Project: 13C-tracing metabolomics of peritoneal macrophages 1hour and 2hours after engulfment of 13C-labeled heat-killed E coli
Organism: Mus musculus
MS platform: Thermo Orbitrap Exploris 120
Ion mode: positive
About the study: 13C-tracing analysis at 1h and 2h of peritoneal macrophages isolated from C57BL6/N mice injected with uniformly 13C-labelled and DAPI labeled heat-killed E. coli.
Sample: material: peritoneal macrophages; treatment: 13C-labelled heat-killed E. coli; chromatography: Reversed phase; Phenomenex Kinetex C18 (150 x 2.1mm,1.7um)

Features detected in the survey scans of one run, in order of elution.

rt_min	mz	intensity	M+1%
4.01	109.524	4.3e5	-
4.01	145.035	1.1e5	-
4.01	316.891	8.9e4	-
4.01	202.016	8.5e4	-
4.01	173.960	8.5e4	-
4.01	119.515	5.4e4	-
4.01	156.976	2.9e5	-
4.01	197.993	1.9e5	-
4.01	154.994	1.4e5	-
4.01	386.874	1.0e5	-
4.01	197.001	9.9e4	-
4.01	119.957	8.3e4	-
4.01	153.959	3.7e4	-
4.02	107.020	2.7e5	-
4.02	217.003	1.1e5	-
4.02	132.978	9.3e4	-
4.02	449.814	8.1e4	-
4.02	126.956	7.9e4	-
4.02	131.022	6.6e4	-
4.02	318.792	6.1e4	-
4.02	115.979	5.8e4	-
4.02	299.913	4.3e5	-
4.02	404.816	2.2e5	-
4.02	119.025	1.2e5	-
4.02	100.932	8.7e4	-
4.02	170.980	8.3e4	-
4.02	373.887	7.5e4	-
4.02	133.530	6.6e4	-
4.02	313.929	5.9e4	-
4.02	148.472	5.7e4	-
4.02	255.939	5.4e4	-
4.02	182.992	5.1e4	-
4.02	88.112	4.8e4	-
4.02	289.927	4.3e4	-
4.03	156.966	4.7e5	-
4.03	143.959	1.6e5	-
4.03	125.536	1.1e5	-
4.03	190.004	1.0e5	-
4.03	113.071	8.1e4	-
4.03	167.986	5.6e4	-
4.03	154.993	3.7e5	-
4.03	181.996	1.6e5	-
4.03	169.998	1.3e5	-
4.03	92.523	8.9e4	-
4.03	114.961	8.2e4	-
4.03	120.037	7.2e4	-
4.03	297.917	7.2e4	-
4.03	96.011	6.4e4	-
4.03	332.886	4.5e4	-
4.03	166.983	4.1e4	-
4.04	246.862	1.3e5	-
4.04	146.973	1.2e5	-
4.04	303.904	8.7e4	-
4.04	172.995	8.5e4	-
4.04	109.516	7.6e4	-
4.04	254.949	6.8e4	-
4.04	92.006	6.3e4	-
4.04	135.970	6.2e4	-
4.04	183.021	4.7e4	-
4.04	119.029	3.1e5	-
4.04	146.961	2.4e5	-
4.04	98.016	2.0e5	-
4.04	117.935	1.0e5	-
4.04	78.500	8.5e4	-
4.04	481.725	8.5e4	-
4.04	153.998	6.0e4	-
4.04	336.803	4.9e4	-
4.05	154.986	1.5e5	-
4.05	114.972	1.2e5	-
4.05	132.975	9.6e4	-
4.05	274.901	9.0e4	-
4.05	171.138	7.2e4	-
4.05	279.857	6.2e4	-
4.05	302.896	1.2e5	-
4.05	202.012	8.5e4	-
4.05	145.930	5.3e4	-
4.05	115.968	4.6e4	-
4.05	83.039	4.1e4	-
4.05	155.967	3.9e4	-
4.05	512.822	3.8e4	-
4.06	200.996	6.2e5	-
4.06	133.975	1.4e5	-
4.06	120.037	1.1e5	-
4.06	120.026	9.0e4	-
4.06	190.967	7.6e4	-
4.06	157.988	7.5e4	-
4.06	276.897	5.6e5	-
4.06	305.900	5.4e5	-
4.06	173.001	1.4e5	-
4.06	131.035	1.2e5	-
4.06	163.491	6.0e4	-
4.06	170.985	5.8e4	-
4.06	173.985	4.3e4	-
4.06	217.998	2.8e5	-
4.06	107.518	2.1e5	-
4.06	170.488	6.5e4	-
4.06	131.023	4.7e4	-
4.06	193.006	4.4e4	-
4.06	127.979	4.0e4	-
4.07	89.011	1.6e5	-
4.07	154.987	1.3e5	-
4.07	190.993	1.2e5	-
4.07	172.996	8.1e4	-
4.07	148.472	6.7e4	-
4.07	86.006	6.3e4	-
4.07	173.957	5.4e4	-
4.07	74.033	3.7e4	-
4.07	114.964	4.6e5	-
4.07	158.965	8.9e4	-
4.07	69.994	7.3e4	-
4.07	174.128	6.7e4	-
4.08	174.977	1.0e5	-
4.08	193.930	7.8e4	-
4.08	113.519	7.0e4	-
4.08	141.955	6.7e4	-
4.08	288.889	6.7e4	-
4.08	154.486	6.5e4	-
4.08	175.090	5.4e4	-
4.08	264.873	5.2e4	-
4.08	117.026	4.8e4	-
4.08	187.983	4.5e4	-
4.08	201.974	4.2e4	-
4.08	255.939	3.9e4	-
4.08	109.101	3.8e4	-
4.08	93.004	3.8e4	-
4.08	154.994	1.2e5	-
4.08	102.533	7.1e4	-
4.08	96.011	6.2e4	-
4.08	125.536	5.8e4	-
4.08	297.243	5.3e4	-
4.08	166.954	5.2e4	-
4.08	119.515	4.5e4	-
4.09	225.987	6.4e4	-
4.09	194.983	6.2e4	-
4.09	140.041	6.1e4	-
4.09	189.008	5.5e4	-
4.09	381.800	4.6e4	-
4.09	426.218	4.5e4	-
4.09	96.961	1.2e5	-
4.09	99.015	1.0e5	-
4.09	275.889	8.1e4	-
4.09	138.980	6.5e4	-
4.09	177.975	5.2e4	-
4.09	287.894	4.3e4	-
4.09	151.937	4.2e4	-
4.10	88.076	6.3e4	-
4.10	119.086	2.2e5	-
4.10	102.509	6.8e4	-
4.10	193.989	6.7e4	-
4.10	394.788	5.4e4	-
4.10	318.908	4.6e4	-
4.10	269.248	4.0e4	-
4.10	130.967	7.0e5	-
4.10	143.959	1.6e5	-
4.10	91.009	9.7e4	-
4.10	117.024	7.3e4	-
4.10	89.003	5.4e4	-
4.10	92.006	5.4e4	-
4.11	115.964	8.2e5	-
4.11	213.185	5.2e4	-
4.11	193.999	4.8e4	-
4.11	211.941	4.6e4	-
4.11	167.107	4.5e4	-
4.11	318.792	4.4e4	-
4.11	112.024	4.3e4	-
4.12	160.966	4.9e4	-
4.12	202.012	4.5e4	-
4.12	100.033	4.2e4	-
4.12	175.480	4.1e4	-
4.12	154.996	4.1e4	-
4.12	169.122	4.0e4	-
4.12	201.972	3.7e4	-
4.12	261.465	5.6e4	-
4.13	105.520	1.4e5	-
4.13	191.001	1.0e5	-
4.13	86.006	5.7e4	-
4.13	145.930	4.3e4	-
4.14	247.468	6.4e4	-
4.14	297.918	4.0e4	-
4.14	143.959	1.0e5	-
4.14	69.495	6.7e4	-
4.14	175.977	5.9e4	-
4.14	163.965	5.6e4	-
4.14	329.919	4.5e4	-
4.14	83.517	4.4e4	-
4.14	336.803	4.3e4	-
4.14	140.041	4.2e4	-
4.15	115.964	6.6e5	-
4.15	100.014	2.5e5	-
4.15	102.553	4.9e4	-
4.15	288.919	4.6e4	-
4.15	163.491	3.9e4	-
4.15	162.998	1.3e5	-
4.15	82.022	8.9e4	-
4.15	158.964	7.8e4	-
4.15	166.983	4.5e4	-
4.15	133.975	9.5e4	-
4.16	91.505	4.0e5	-
4.16	131.035	6.9e4	-
4.16	264.873	3.8e4	-
4.16	128.971	4.2e4	-
4.17	165.994	4.3e4	-
4.17	104.071	3.7e4	-
4.17	98.514	3.2e5	-
4.17	98.518	8.5e4	-
4.17	182.991	5.4e4	-
4.18	76.039	7.5e4	-
4.18	120.026	5.4e4	-
4.18	199.000	4.4e4	-
4.18	99.015	3.8e4	-
4.18	170.981	3.7e4	-
4.18	91.505	3.3e5	-
4.18	89.011	8.4e4	-
4.18	125.536	3.9e4	-
4.19	90.507	8.7e5	-
4.19	160.966	5.3e4	-
4.19	143.959	1.0e5	-
4.19	100.112	4.7e4	-
4.19	98.984	4.6e4	-
4.19	103.051	4.5e4	-
4.19	175.480	4.2e4	-
4.19	224.465	3.8e4	-
4.20	83.039	5.7e4	-
4.20	163.984	3.6e4	-
4.20	67.996	5.4e4	-
4.21	255.939	3.9e4	-
4.21	69.994	5.0e4	-
4.22	101.012	8.9e4	-
4.22	195.993	4.8e5	6
4.22	145.930	3.7e4	-
4.23	110.023	1.6e5	-
4.23	90.507	8.8e5	-
4.23	115.964	4.5e5	-
4.23	158.957	3.7e4	-
4.24	133.975	7.1e4	-
4.24	182.496	4.0e4	-
4.24	68.993	5.5e5	-
4.25	143.959	6.9e4	-
4.26	90.507	8.3e5	-
4.26	181.996	1.1e5	-
4.26	171.993	8.1e5	-
4.27	94.547	4.3e4	-
4.28	91.505	2.4e5	-
4.28	101.012	7.9e4	-
4.28	181.996	9.1e4	-
4.28	158.963	7.3e4	-
4.29	119.029	6.6e4	-
4.30	91.505	2.4e5	-
4.30	101.012	6.0e4	-
4.30	91.009	4.9e4	-
4.31	159.969	8.6e5	-
4.32	143.959	6.0e4	-
4.33	90.507	6.3e5	-
4.33	84.081	8.0e5	-
4.33	68.993	4.2e5	-
4.33	133.975	6.6e4	-
4.33	98.016	4.9e4	-
4.34	133.975	5.5e4	-
4.35	99.531	3.1e5	-
4.35	101.012	7.6e4	-
4.35	159.969	7.6e5	-
4.36	68.993	3.8e5	-
4.36	131.974	6.5e5	-
4.37	101.012	5.6e4	-
4.37	181.996	7.9e4	24
4.37	98.016	5.7e4	-
4.39	159.969	6.8e5	-
4.39	156.991	2.0e5	-
4.39	110.022	1.2e5	-
4.40	159.969	6.6e5	-
4.40	171.993	5.9e5	-
4.40	68.993	3.0e5	-
4.41	90.507	5.2e5	-
4.41	77.999	4.6e5	-
4.42	100.510	8.4e5	-
4.42	115.964	2.3e5	-
4.42	82.537	7.5e5	-
4.42	97.515	7.2e5	-
4.42	143.959	5.1e4	-
4.42	119.029	4.8e4	-
4.42	101.012	5.4e4	-
4.43	159.969	6.3e5	-
4.43	184.986	3.6e5	-
4.45	100.510	7.9e5	-
4.45	115.964	2.2e5	-
4.45	98.016	5.0e4	-
4.46	90.507	5.0e5	-
4.47	181.996	6.1e4	-
4.47	109.023	2.9e5	-
4.48	82.537	6.9e5	-
4.48	159.969	5.8e5	-
4.48	115.964	2.1e5	-
4.49	100.510	8.3e5	-
4.49	119.029	4.0e4	-
4.50	68.993	2.4e5	-
4.50	82.537	7.4e5	-
4.51	101.012	5.3e4	-
4.51	77.999	3.4e5	-
4.51	181.996	7.3e4	-
4.52	98.016	3.9e4	-
4.53	158.003	3.9e5	-
4.53	119.029	4.3e4	-
4.53	112.520	5.2e4	-
4.54	171.993	4.7e5	-
4.54	202.078	7.8e5	-
4.56	112.520	5.5e4	-
4.56	158.963	5.4e4	-
4.57	159.969	5.6e5	-
4.57	181.996	6.3e4	-
4.57	177.477	4.2e4	-
4.58	171.993	5.0e5	5
4.58	467.801	2.2e5	-
4.58	485.812	2.0e5	18
4.58	508.828	9.2e4	-
4.58	317.900	8.0e4	-
4.58	299.889	7.6e4	-
4.58	143.959	6.7e4	-
4.58	101.012	4.9e4	-
4.58	526.838	3.9e4	-
4.61	97.515	4.8e5	-
4.62	97.515	4.4e5	-
4.63	186.956	8.3e5	-
4.69	159.969	5.0e5	-
4.70	202.078	7.7e5	-
4.70	112.520	4.3e4	-
4.71	101.012	4.0e4	-
4.73	112.520	3.8e4	-
4.77	202.078	7.6e5	-
4.78	158.964	4.1e4	-
4.79	97.515	3.4e5	-
4.80	202.078	7.5e5	-
4.83	186.956	7.4e5	-
4.83	100.510	6.4e5	-
4.87	202.078	7.7e5	-
4.88	112.520	4.0e4	-
4.89	202.078	7.4e5	-
4.90	159.969	4.3e5	-
4.94	81.521	8.7e5	-
4.99	186.956	7.2e5	-
